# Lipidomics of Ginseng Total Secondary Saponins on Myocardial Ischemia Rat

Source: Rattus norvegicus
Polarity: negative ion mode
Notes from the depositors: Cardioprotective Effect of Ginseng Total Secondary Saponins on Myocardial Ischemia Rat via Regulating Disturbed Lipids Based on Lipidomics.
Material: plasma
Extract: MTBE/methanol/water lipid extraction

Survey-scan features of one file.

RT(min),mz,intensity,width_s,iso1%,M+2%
8.37,566.274,2.3e3,8,49,-
8.37,566.432,2.2e3,8,42,-
8.37,567.367,2.2e3,9,-,-
8.37,566.249,1.8e3,9,56,-
8.37,566.218,1.7e3,5,-,-
8.37,566.238,1.6e3,8,-,-
8.37,566.473,1.4e3,5,-,-
8.37,566.174,1.3e3,5,-,-
8.37,567.293,1.2e3,5,-,-
8.37,566.185,1.1e3,5,103,-
8.37,566.198,1.1e3,8,101,-
8.39,792.494,2.5e3,14,-,-
8.39,567.387,1.5e3,9,-,-
8.39,677.498,1.3e3,8,-,-
8.39,566.546,1.3e3,8,-,-
8.41,1075.698,5.2e3,19,60,-
8.43,594.339,5.8e3,8,-,-
8.43,567.341,3.6e3,21,-,-
8.43,999.647,2.2e3,5,-,-
8.45,478.295,4.3e3,8,-,-
8.48,592.324,1.3e3,8,-,-
8.50,860.550,3.2e3,15,59,-
8.57,848.550,2.2e3,4,-,-
8.61,571.337,6.8e3,9,-,-
8.61,555.340,3.0e3,10,-,-
8.63,660.350,5.9e3,8,-,-
8.63,494.326,4.3e3,9,-,-
8.63,609.353,2.2e3,8,-,-
8.72,620.355,4.9e3,8,-,-
8.77,949.673,2.2e3,28,-,-
8.81,540.321,8.1e2,9,-,-
8.85,570.359,1.1e3,10,-,-
8.88,950.676,1.2e3,5,-,-
8.90,508.332,2.4e3,5,-,-
8.92,704.338,5.9e3,16,-,-
8.92,560.331,5.4e3,8,-,-
8.94,698.321,6.9e3,27,-,-
8.94,600.390,5.5e3,15,39,37
8.94,828.555,4.8e3,17,59,-
8.94,626.321,4.7e3,15,29,-
